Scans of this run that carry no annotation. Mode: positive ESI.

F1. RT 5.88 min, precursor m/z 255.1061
123.060 100.00, 60.046 16.41, 106.032 13.51, 42.035 3.80.

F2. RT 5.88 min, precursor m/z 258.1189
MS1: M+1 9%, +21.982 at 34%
104.110 100.00, 125.002 29.47, 86.101 28.64, 184.078 22.73, 166.065 6.11, 60.084 5.44, 98.980 4.68, 123.060 4.37.

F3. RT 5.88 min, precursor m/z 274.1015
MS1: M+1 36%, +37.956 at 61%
104.111 100.00, 70.065 60.01, 141.057 60.01, 181.053 60.01, 184.082 60.01, 86.098 39.99, 113.989 39.99, 121.032 39.99, 125.002 39.99, 169.047 39.99, 226.075 39.99, 82.017 20.00, 83.046 20.00, 85.035 20.00, 86.961 20.00, 98.982 20.00, 115.141 20.00, 123.124 20.00, 124.041 20.00, 126.075 20.00, 136.036 20.00, 143.000 20.00, 147.985 20.00, 151.042 20.00, 171.105 20.00, 171.954 20.00, 180.086 20.00, 189.024 20.00.

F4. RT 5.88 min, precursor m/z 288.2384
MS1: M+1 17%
72.083 100.00, 288.241 51.61, 84.081 41.28, 130.087 41.28, 60.079 30.96, 175.149 30.96, 137.023 20.64, 141.057 20.64, 189.173 20.64, 229.168 20.64, 70.070 10.32, 77.098 10.32, 85.041 10.32, 86.101 10.32, 110.078 10.32, 120.033 10.32, 154.102 10.32, 181.165 10.32, 183.979 10.32, 191.037 10.32, 226.066 10.32, 253.191 10.32, 286.266 10.32, 183.156 8.84, 184.811 8.84, 185.027 8.84, 186.057 8.84, 188.137 8.84.

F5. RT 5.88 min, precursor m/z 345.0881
177.025 100.00, 191.049 90.77, 72.084 11.65, 160.000 11.65, 70.065 7.76, 173.037 7.76, 125.950 3.88, 143.122 3.88, 159.026 3.88, 189.160 3.88, 213.993 3.88, 233.025 3.88, 239.159 3.88, 241.019 3.88, 246.167 3.88, 256.178 3.88, 259.009 3.88, 288.246 3.88, 292.946 3.88, 301.030 3.88, 328.095 3.88, 216.124 3.33, 217.973 3.33, 221.093 3.33, 223.036 3.33, 226.079 3.33, 228.049 3.33, 229.181 3.33.

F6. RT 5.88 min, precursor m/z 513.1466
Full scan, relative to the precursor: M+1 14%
191.049 100.00, 345.091 98.29, 177.033 57.18, 359.106 23.23, 513.144 17.64, 367.073 14.27, 381.089 7.07, 353.089 5.30, 505.184 5.30, 328.055 3.53, 337.102 3.53, 344.047 3.53, 375.078 3.53, 397.056 3.53.

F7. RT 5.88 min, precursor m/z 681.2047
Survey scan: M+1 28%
513.144 100.00, 681.205 39.43, 527.160 34.38, 345.085 34.23, 359.103 23.11, 535.137 10.50, 177.029 6.30, 191.051 6.30, 499.137 6.30, 549.148 6.30, 352.065 4.20, 367.065 4.20, 381.076 4.20, 543.125 4.20.

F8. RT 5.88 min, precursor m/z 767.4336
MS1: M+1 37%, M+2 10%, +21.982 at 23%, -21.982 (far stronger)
767.437 100.00, 749.429 0.87.

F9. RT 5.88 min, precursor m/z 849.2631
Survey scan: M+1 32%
767.437 100.00, 849.266 23.16, 513.140 13.21, 527.156 12.68, 681.194 7.90, 789.402 6.10, 703.200 5.01, 717.211 3.25.

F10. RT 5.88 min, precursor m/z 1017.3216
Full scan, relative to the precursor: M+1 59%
681.197 100.00, 849.262 66.93, 513.153 55.12, 871.232 54.87, 527.166 44.09, 695.226 44.09, 957.496 44.09, 703.189 22.05, 811.396 22.05, 863.281 22.05, 885.300 22.05, 128.850 11.02, 167.998 11.02, 194.154 11.02, 230.831 11.02, 303.092 11.02, 413.844 11.02, 475.006 11.02, 519.947 11.02, 535.143 11.02, 538.775 11.02, 543.109 11.02, 666.931 11.02, 667.040 11.02, 675.184 11.02, 696.208 11.02, 712.897 11.02, 725.095 11.02.

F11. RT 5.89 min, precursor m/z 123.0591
42.036 100.00, 80.054 59.52, 41.030 16.87, 53.042 16.87, 78.035 16.87, 40.024 4.22, 56.051 4.22, 79.045 4.22, 82.057 4.22, 104.929 4.22, 43.913 3.61, 47.987 3.61, 51.025 3.61, 54.003 3.61, 58.970 3.61, 60.011 3.61, 62.977 3.61, 65.048 3.61, 67.055 3.61, 71.098 3.61, 71.960 3.61, 73.003 3.61, 74.973 3.61, 80.927 3.61, 84.958 3.61, 89.881 3.61, 94.067 3.61, 96.046 3.61.

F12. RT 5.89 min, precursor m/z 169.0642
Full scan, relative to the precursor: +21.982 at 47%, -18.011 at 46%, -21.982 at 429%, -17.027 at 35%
134.064 100.00, 96.045 46.36, 124.041 33.25, 95.060 16.05, 57.073 10.70, 151.052 10.70, 152.083 10.70, 67.036 5.35, 68.049 5.35, 68.997 5.35, 70.034 5.35, 77.044 5.35, 79.053 5.35, 80.054 5.35, 81.058 5.35, 82.013 5.35, 94.066 5.35, 98.041 5.35, 106.068 5.35, 108.067 5.35, 110.068 5.35, 111.059 5.35, 113.050 5.35, 123.072 5.35, 113.869 4.59, 115.047 4.59, 116.860 4.59, 118.058 4.59.

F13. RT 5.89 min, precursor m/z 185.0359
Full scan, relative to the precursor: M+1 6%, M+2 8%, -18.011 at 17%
56.965 100.00, 124.007 100.00, 67.982 79.98, 87.105 60.01, 97.996 60.01, 98.988 60.01, 56.051 39.99, 58.983 39.99, 61.086 39.99, 69.997 39.99, 84.004 39.99, 96.017 39.99, 102.975 39.99, 134.067 39.99, 82.996 20.00, 92.881 20.00, 95.066 20.00, 97.059 20.00, 102.016 20.00, 109.991 20.00, 111.008 20.00, 125.001 20.00, 125.991 20.00, 167.074 20.00, 121.994 17.14, 122.103 17.14, 133.877 17.14, 139.021 17.14.

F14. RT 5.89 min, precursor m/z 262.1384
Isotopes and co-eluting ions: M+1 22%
85.031 100.00, 144.104 10.34, 59.075 6.89, 60.082 6.89, 98.978 6.89, 103.042 6.89, 184.975 6.89, 57.035 3.45, 58.068 3.45, 69.071 3.45, 73.035 3.45, 84.090 3.45, 86.101 3.45, 100.011 3.45, 112.015 3.45, 113.993 3.45, 142.042 3.45, 146.976 3.45, 162.121 3.45, 171.044 3.45, 179.035 3.45, 203.062 3.45, 218.141 3.45.

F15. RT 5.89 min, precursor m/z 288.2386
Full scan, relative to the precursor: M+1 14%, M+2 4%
288.236 100.00, 72.083 74.02, 84.084 28.52, 60.081 21.39, 130.094 21.39, 189.169 21.39, 229.168 21.39, 69.070 14.26, 70.067 14.26, 253.200 14.26, 43.020 7.13, 56.947 7.13, 85.023 7.13, 86.101 7.13, 96.047 7.13, 100.983 7.13, 110.074 7.13, 117.845 7.13, 122.103 7.13, 124.014 7.13, 141.144 7.13, 144.101 7.13, 151.051 7.13, 154.888 7.13, 158.097 7.13, 181.053 7.13, 185.178 7.13, 188.096 7.13.

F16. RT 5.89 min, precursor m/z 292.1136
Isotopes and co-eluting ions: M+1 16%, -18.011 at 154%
121.031 100.00, 95.049 50.00, 106.066 50.00, 120.045 50.00, 188.044 50.00, 197.047 50.00, 288.236 50.00, 60.047 25.00, 60.951 25.00, 80.041 25.00, 82.066 25.00, 101.095 25.00, 112.002 25.00, 123.047 25.00, 124.011 25.00, 130.089 25.00, 136.043 25.00, 137.030 25.00, 141.015 25.00, 148.053 25.00, 151.044 25.00, 165.161 25.00, 166.058 25.00, 169.052 25.00, 172.073 25.00, 177.783 25.00, 178.055 25.00, 179.039 25.00.

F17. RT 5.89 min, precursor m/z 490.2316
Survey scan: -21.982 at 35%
191.047 100.00, 462.292 14.31, 490.238 14.31, 62.985 7.15, 71.931 7.15, 72.085 7.15, 137.956 7.15, 143.037 7.15, 148.836 7.15, 173.028 7.15, 192.074 7.15, 193.221 7.15, 206.824 7.15, 274.161 7.15, 283.957 7.15, 298.177 7.15, 322.042 7.15, 337.037 7.15, 341.666 7.15, 342.883 7.15, 344.091 7.15, 347.125 7.15, 371.055 7.15, 379.916 7.15, 402.003 7.15, 441.329 7.15, 449.167 7.15, 449.464 7.15.

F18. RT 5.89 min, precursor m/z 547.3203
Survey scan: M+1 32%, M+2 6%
311.192 100.00, 365.204 74.98, 393.242 74.98, 400.252 74.98, 530.294 74.98, 127.088 50.00, 152.082 50.00, 191.053 50.00, 207.026 50.00, 276.156 50.00, 283.207 50.00, 294.164 50.00, 359.098 50.00, 382.240 50.00, 425.121 50.00, 512.288 50.00, 529.308 50.00, 70.065 25.00, 82.036 25.00, 138.955 25.00, 149.813 25.00, 237.151 25.00, 266.169 25.00, 269.176 25.00, 299.297 25.00, 329.005 25.00, 334.182 25.00, 337.207 25.00.

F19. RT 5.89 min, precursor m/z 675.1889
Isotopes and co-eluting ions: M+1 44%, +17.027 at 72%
675.181 100.00, 547.329 83.20, 507.129 72.31, 529.107 58.69, 521.153 28.93, 511.140 17.36, 543.141 17.36, 191.043 11.57, 353.081 11.57, 359.111 11.57, 375.080 11.57, 527.160 11.57, 528.154 11.57, 89.045 5.79, 152.018 5.79, 175.028 5.79, 196.174 5.79, 276.152 5.79, 283.148 5.79, 361.063 5.79, 376.077 5.79, 388.854 5.79, 411.110 5.79, 421.781 5.79, 473.271 5.79, 476.192 5.79, 485.115 5.79, 491.163 5.79.

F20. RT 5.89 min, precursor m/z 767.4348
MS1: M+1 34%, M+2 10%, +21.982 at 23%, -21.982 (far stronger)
767.437 100.00, 749.429 0.71, 723.405 0.55.

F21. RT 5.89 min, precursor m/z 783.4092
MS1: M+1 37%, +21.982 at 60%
767.441 100.00, 783.404 39.06.

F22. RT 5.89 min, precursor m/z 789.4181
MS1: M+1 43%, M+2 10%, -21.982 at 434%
789.422 100.00, 745.391 6.60, 783.415 5.32, 753.420 2.99, 771.421 2.99, 577.326 1.50, 599.288 1.50, 668.355 1.50, 715.376 1.50, 727.371 1.50, 759.395 1.50, 786.991 1.50, 131.948 0.75, 168.182 0.75, 191.041 0.75, 214.255 0.75, 233.929 0.75, 262.863 0.75, 269.174 0.75, 273.342 0.75, 347.125 0.75, 359.095 0.75, 361.229 0.75, 375.244 0.75, 378.288 0.75, 403.235 0.75, 407.385 0.75, 459.284 0.75.

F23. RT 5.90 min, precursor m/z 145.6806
87.047 100.00, 43.020 75.93, 45.036 62.40, 60.083 46.48, 58.068 8.35, 44.052 5.10, 59.076 3.11.

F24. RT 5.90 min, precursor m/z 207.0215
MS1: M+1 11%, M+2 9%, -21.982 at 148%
87.046 100.00, 60.081 49.44, 45.035 10.92, 58.066 10.92, 43.019 8.18, 69.036 5.46, 89.072 5.46, 111.007 5.46, 112.011 5.46, 146.120 5.46.

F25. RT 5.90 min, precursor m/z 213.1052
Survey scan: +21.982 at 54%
110.074 100.00, 70.067 26.93, 122.075 19.41, 95.062 17.13, 156.087 14.11, 83.063 7.76, 93.048 7.76, 116.076 7.76, 82.056 5.18, 150.069 5.18.

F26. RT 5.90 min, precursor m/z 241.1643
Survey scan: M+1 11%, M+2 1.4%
241.165 100.00, 58.067 13.01, 84.082 9.34, 196.103 8.21, 128.110 4.34, 98.096 2.03, 70.066 1.94, 98.975 1.46, 144.108 1.36, 168.109 1.22, 81.036 0.71, 213.166 0.62, 100.115 0.60, 114.058 0.54, 126.095 0.51.

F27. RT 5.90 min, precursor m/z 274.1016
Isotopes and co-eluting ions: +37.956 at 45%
241.165 100.00, 196.099 6.98, 58.067 4.55, 128.109 4.55, 70.067 3.41, 84.087 3.41, 121.028 3.41, 168.103 3.41.

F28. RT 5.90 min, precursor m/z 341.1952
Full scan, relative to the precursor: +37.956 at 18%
70.066 100.00, 116.075 71.00, 155.088 61.33, 226.128 25.39, 187.111 15.23, 198.137 15.23, 90.037 10.16, 127.085 10.16, 181.100 10.16, 209.104 10.16, 81.071 5.08, 93.068 5.08, 97.030 5.08, 109.079 5.08, 130.986 5.08, 162.805 5.08, 169.863 5.08, 174.068 5.08, 180.116 5.08, 192.076 5.08, 208.118 5.08, 213.123 5.08, 240.986 5.08, 249.117 5.08, 276.121 5.08, 323.107 5.08, 335.360 5.08, 214.954 4.35.

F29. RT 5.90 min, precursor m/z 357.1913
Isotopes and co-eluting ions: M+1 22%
70.066 100.00, 155.088 85.89, 242.118 47.09, 116.075 38.94, 203.112 25.95, 127.091 20.76, 185.103 20.76, 214.125 20.76, 244.169 15.58, 145.066 10.38, 147.116 10.38, 157.102 10.38, 174.870 10.38, 197.098 10.38, 229.162 10.38, 260.132 10.38, 55.936 5.19, 84.082 5.19, 86.098 5.19, 90.033 5.19, 101.072 5.19, 117.072 5.19, 126.060 5.19, 127.945 5.19, 130.050 5.19, 133.058 5.19, 155.820 5.19, 183.164 5.19.

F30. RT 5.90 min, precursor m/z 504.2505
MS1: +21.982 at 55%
72.081 100.00, 242.157 43.58, 74.060 21.03, 235.104 21.03, 270.159 21.03, 371.206 21.03, 171.090 14.03, 310.196 14.03, 316.168 14.03, 486.236 14.03, 70.072 7.01, 86.072 7.01, 143.124 7.01, 168.107 7.01, 173.128 7.01, 201.128 7.01, 216.079 7.01, 217.084 7.01, 230.957 7.01, 239.120 7.01, 243.057 7.01, 248.144 7.01, 260.134 7.01, 261.116 7.01, 267.103 7.01, 272.177 7.01, 317.201 7.01, 319.178 7.01.

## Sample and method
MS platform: ABI Sciex 6600 TripleTOF
Preparation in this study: Cells extracted with acetonitrile:methanol:water 2:2:1 with labeled internal standards, homogenized, sonicated, dried, reconstituted in 50% acetonitrile; HILIC (BEH Amide) UPLC with TripleTOF 6600 IDA, positive mode.
Run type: pooled QC
Sample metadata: treatment: quality control; chromatography: Reversed phase; ACQUITY UPLC BEH Amide (100 x 2.1mm,1.7um); material: Breast cancer cells
Study: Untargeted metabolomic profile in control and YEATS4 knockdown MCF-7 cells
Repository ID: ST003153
